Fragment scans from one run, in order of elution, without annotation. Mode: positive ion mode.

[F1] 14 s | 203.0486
Mass: 70.0631,84.0435,84.0803,85.0269,86.0609,95.0355,95.0602,96.0430,98.0584,98.9756,110.0596,114.0645,116.0694,122.0665,123.0759,128.0687,138.0517,138.9616,142.0855,143.0173,156.0650,158.0788
norm. int.: 19.04,14.50,69.19,9.56,10.39,13.55,14.50,11.12,12.59,10.16,10.25,62.84,10.11,13.27,10.94,100.00,16.15,10.11,10.11,18.03,14.87,15.88

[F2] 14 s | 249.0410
Mass: 72.0801,84.0795,100.0748,101.0065,101.0585,110.0703,119.0172,124.0764,129.0024,130.0841,136.0750,142.0852,143.0177,147.0133,150.0906,161.0280,168.1010,178.0854,186.1113,196.0958,214.1054,232.1167
norm. int.: 11.24,45.51,22.92,14.89,20.74,23.30,11.61,13.23,39.87,13.18,21.02,40.28,23.00,17.71,21.98,13.98,22.06,23.00,33.57,44.41,41.46,100.00

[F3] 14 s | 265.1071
Mass: 81.0432,84.0796,95.0597,96.0436,98.9740,110.0700,114.0904,116.9857,122.0701,130.0852,138.0557,143.0170,144.0467,148.0381,150.0549,150.0892,152.0569,158.9965,165.1009,179.0439,197.0558,209.1306
norm. int.: 15.41,39.94,19.80,10.85,46.00,18.35,13.07,11.14,100.00,18.44,9.58,11.41,46.12,10.29,19.80,18.84,22.74,10.12,10.72,23.71,18.13,12.70

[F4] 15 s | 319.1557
Mass: 70.0642,84.0801,110.0705,112.0837,114.0641,116.0694,128.0688,130.0876,144.0629,156.0757,158.0914,159.0773,175.1186,204.0986,229.1217,238.1154,256.1285,272.1216,274.1370,301.1507,302.1330,319.1583
norm. int.: 56.05,70.51,46.90,25.73,36.72,54.20,26.03,34.25,22.31,25.98,97.12,20.81,57.03,34.67,19.42,23.71,26.49,26.86,52.34,32.86,19.89,100.00

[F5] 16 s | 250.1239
Mass: 84.0797,87.0310,97.0279,98.9739,100.0750,101.0588,110.0685,112.0731,124.0753,131.0563,136.0750,137.0449,142.0846,150.0902,154.0849,168.1012,178.0845,186.1110,196.0944,206.0911,214.1059,232.1162
norm. int.: 38.89,13.01,20.10,23.72,24.38,31.45,16.53,23.41,19.75,15.17,19.45,16.48,43.51,40.60,16.08,24.88,26.98,74.22,52.25,12.41,32.01,100.00

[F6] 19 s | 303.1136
Mass: 84.0798,129.0986,130.0853,148.0745,150.0892,152.0679,156.0771,166.0833,176.0703,177.1020,179.0811,194.0804,195.1113,203.0797,204.0627,221.0904,222.0799,238.1165,239.1018,241.1178,257.1123,303.1160
norm. int.: 42.72,8.26,11.59,33.62,12.10,17.87,8.94,11.71,42.38,24.35,9.69,61.67,10.79,20.23,10.28,37.13,10.07,8.51,18.51,8.34,100.00,9.06

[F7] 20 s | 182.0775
Mass: 77.0377,84.0800,91.0534,92.0537,95.0481,96.0430,97.9681,98.9720,100.9301,103.0554,105.0446,107.0482,113.9618,118.0634,119.0475,123.0432,131.9750,136.0747,137.0744,138.0533,147.0457,156.0632
norm. int.: 8.37,6.13,100.00,9.43,43.87,10.16,14.86,4.08,4.16,4.34,4.24,23.56,12.08,7.28,52.20,36.84,6.70,43.85,4.34,10.31,8.08,6.52

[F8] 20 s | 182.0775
Mass: 77.0384,91.0531,92.0554,95.0485,96.0451,97.9677,105.0433,107.0484,110.0577,113.9642,119.0482,120.0463,123.0429,136.0743,138.0538,147.0444,156.0661
norm. int.: 5.97,100.00,8.93,49.66,4.46,12.47,8.72,20.13,4.68,5.12,61.43,5.99,46.61,57.18,8.44,5.12,5.08

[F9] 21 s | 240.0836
Mass: 82.0657,83.0474,84.0791,94.0277,95.0590,110.0720,112.0382,114.0628,122.0223,123.0428,134.0983,140.0325,141.0357,146.0595,150.0540,156.9781,174.9955,178.0784,179.0544,192.1105,196.1006,222.0820
norm. int.: 7.01,6.75,8.45,51.86,6.60,6.91,86.13,8.71,55.71,4.90,5.41,100.00,5.51,7.42,12.52,5.88,5.21,7.99,10.98,6.65,9.69,5.00

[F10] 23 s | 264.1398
Mass: 84.0783,86.0958,87.0311,98.0950,114.0526,128.1053,131.0565,132.0629,152.0567,182.1165,190.0683,200.1275,201.1313,228.1219,246.1345
norm. int.: 4.07,9.88,12.66,6.81,4.17,8.53,19.24,5.88,10.13,19.46,4.57,100.00,9.14,13.73,10.32

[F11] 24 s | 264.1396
Mass: 86.0954,87.0309,88.0379,98.0963,128.1051,131.0562,135.0882,144.0636,152.0559,164.1067,165.1026,182.1169,200.1267,201.1287,218.1362,228.1221,229.1289,246.1327
norm. int.: 5.33,13.10,4.87,7.25,9.25,20.35,4.07,9.13,6.51,4.57,4.55,23.07,100.00,10.46,6.93,14.50,4.11,13.95

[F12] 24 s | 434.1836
Mass: 112.1119,127.0855,169.0960,170.1006,183.1106,201.0679,235.0550,257.1924,272.1392,289.1702,304.1116,306.1304,323.1559,347.1552,374.1710,376.1624,389.1651,392.1782,406.1927,416.1787,417.1674,434.1874
norm. int.: 6.36,13.49,60.01,6.92,6.23,40.94,8.51,7.95,13.15,10.83,9.11,8.68,13.28,7.18,10.87,6.83,6.15,18.14,6.19,11.94,9.03,100.00

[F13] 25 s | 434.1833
Mass: 72.0798,112.0395,116.0692,127.0863,151.0855,159.0579,169.0967,200.0844,201.0685,202.0647,240.1689,257.1965,272.1398,289.1656,306.1333,323.1570,374.1623,375.1497,392.1782,393.1843,416.1796,434.1891
norm. int.: 6.45,10.93,6.30,19.31,5.91,10.78,49.78,6.49,41.43,5.83,9.58,5.36,5.91,5.80,8.45,20.37,5.54,5.29,23.51,5.58,15.75,100.00

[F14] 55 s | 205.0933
Mass: 84.9588,91.0549,115.0532,117.0637,118.0643,119.0683,120.0791,130.0627,132.0787,142.0649,143.0713,144.0789,145.0825,146.0587,147.0629,159.0920,170.0589,188.0675
norm. int.: 4.58,12.36,11.99,9.89,79.39,6.03,5.12,7.42,24.60,15.92,37.92,31.71,7.48,100.00,11.93,11.09,16.03,12.54

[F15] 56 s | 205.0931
Mass: 84.0808,84.9595,91.0527,115.0547,117.0548,118.0636,119.0670,130.0646,132.0800,142.0637,143.0713,144.0793,146.0587,155.0562,159.0898,170.0596,188.0681
norm. int.: 5.97,12.51,19.63,22.56,19.25,90.77,8.07,23.12,22.36,30.69,29.35,30.62,100.00,5.15,11.05,16.71,12.26

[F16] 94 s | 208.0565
Mass: 84.9587,116.0473,134.0587,144.0435,162.0543,163.0582
norm. int.: 7.86,21.92,12.49,27.39,100.00,8.73

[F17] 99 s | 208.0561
Mass: 116.0485,134.0586,144.0426,148.0380,162.0542,163.0579
norm. int.: 14.07,16.76,28.66,9.47,100.00,6.59

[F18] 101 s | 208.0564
Mass: 116.0487,134.0588,144.0434,148.0389,162.0535,163.0573
norm. int.: 15.67,17.90,27.66,6.23,100.00,5.90

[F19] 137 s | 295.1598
Mass: 83.0484,95.0600,101.0594,121.0758,133.0754,136.0776,158.9270,177.1018,195.1116,196.1157
norm. int.: 5.33,9.56,7.40,5.51,24.13,7.87,5.09,16.63,100.00,12.63

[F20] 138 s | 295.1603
Mass: 95.0584,96.0430,101.0578,133.0753,177.1022,195.1115,196.1153,295.1638
norm. int.: 7.19,3.36,8.48,14.27,8.78,74.46,9.00,100.00

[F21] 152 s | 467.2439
Mass: 116.0685,129.1047,130.0875,191.1143,192.1216,197.1287,296.1554,318.2150,320.1966,336.2256,362.2064,363.2095,379.2645,380.2159,381.2502,423.2615,424.2669,425.2422,426.2594,467.2505
norm. int.: 4.26,2.86,2.59,3.55,3.48,3.88,5.76,14.32,3.38,2.69,25.73,5.96,5.90,6.37,3.41,5.66,2.76,15.41,4.98,100.00

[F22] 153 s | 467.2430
Mass: 84.0450,102.0536,129.1040,130.0843,187.1022,191.1182,269.1384,296.1609,308.1620,318.2153,320.1524,336.2363,362.2048,380.2147,381.2465,382.2576,421.2446,423.2590,424.2614,425.2393,449.2361,467.2496
norm. int.: 3.48,2.44,3.56,3.56,2.87,3.61,2.29,6.48,2.63,11.85,2.29,4.04,22.17,6.09,4.06,2.63,2.42,10.79,7.79,16.05,5.21,100.00

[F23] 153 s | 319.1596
Mass: 86.0973,101.0593,114.0646,119.0578,145.0991,219.1120,220.1149,248.0219,319.1638
norm. int.: 3.81,2.63,3.13,13.28,2.85,64.70,6.35,3.90,100.00

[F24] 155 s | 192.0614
Mass: 80.9933,107.0486,118.0645,119.0659,128.0483,129.0467,132.0419,135.0425,146.0587,147.0617,179.0367
norm. int.: 7.15,5.83,10.61,5.83,79.93,9.93,14.34,8.41,100.00,10.57,4.21

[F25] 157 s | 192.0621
Mass: 91.0535,107.0490,118.0643,128.0481,129.0489,132.0424,146.0588,147.0638
norm. int.: 4.39,4.85,6.38,71.73,8.52,18.86,100.00,4.79

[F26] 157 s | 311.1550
Mass: 82.0634,84.0467,86.0947,91.0537,95.0847,101.0580,111.0541,119.0828,120.0792,131.0659,133.0634,136.0370,146.0600,189.0762,193.0958,209.1284,210.1307,211.1073,248.0187,293.1462,309.1802,311.1580
norm. int.: 7.21,4.79,4.25,4.68,6.84,6.79,6.95,4.42,5.44,5.01,4.25,5.17,7.21,5.44,22.94,10.99,4.25,33.45,4.95,15.30,6.09,100.00

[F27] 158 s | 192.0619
Mass: 107.0480,118.0651,128.0486,129.0485,132.0429,135.0424,146.0584,147.0620
norm. int.: 8.45,10.75,69.09,6.40,27.86,4.35,100.00,15.75

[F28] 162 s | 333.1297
Mass: 84.0791,86.0907,110.0701,121.0658,123.0432,135.0532,173.1301,235.1078,236.1109,276.8904,289.1699,331.1441
norm. int.: 7.10,9.81,8.86,6.37,15.00,12.30,7.98,100.00,10.25,5.86,5.71,11.20

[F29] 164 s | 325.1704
Mass: 83.0483,101.0587,124.0628,125.0690,126.0535,163.0884,189.1002,207.1110,225.1219,226.1243,307.1622,325.1743
norm. int.: 1.47,1.89,2.35,3.11,5.14,1.57,1.88,17.91,28.74,3.48,7.42,100.00

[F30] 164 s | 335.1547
Mass: 84.0432,84.0799,116.0685,120.0767,121.1019,129.1060,131.0036,131.0716,135.0549,149.0757,217.1369,235.1063,236.1117,238.1227,249.1002,294.8995,335.1573
norm. int.: 5.26,15.23,7.39,9.11,5.19,6.65,6.85,8.78,15.77,5.12,5.19,78.96,5.46,14.37,5.72,5.06,100.00

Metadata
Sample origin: Mus musculus
Instrument: maXis
Preparation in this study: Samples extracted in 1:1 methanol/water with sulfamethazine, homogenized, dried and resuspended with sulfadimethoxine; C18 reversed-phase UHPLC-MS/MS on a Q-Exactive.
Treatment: control virus (no DREADD) with C21
Genotype: TH-Cre
Material: feces
Time: day 1 of C21
Keywords: mouse, enteric nervous system
Accession: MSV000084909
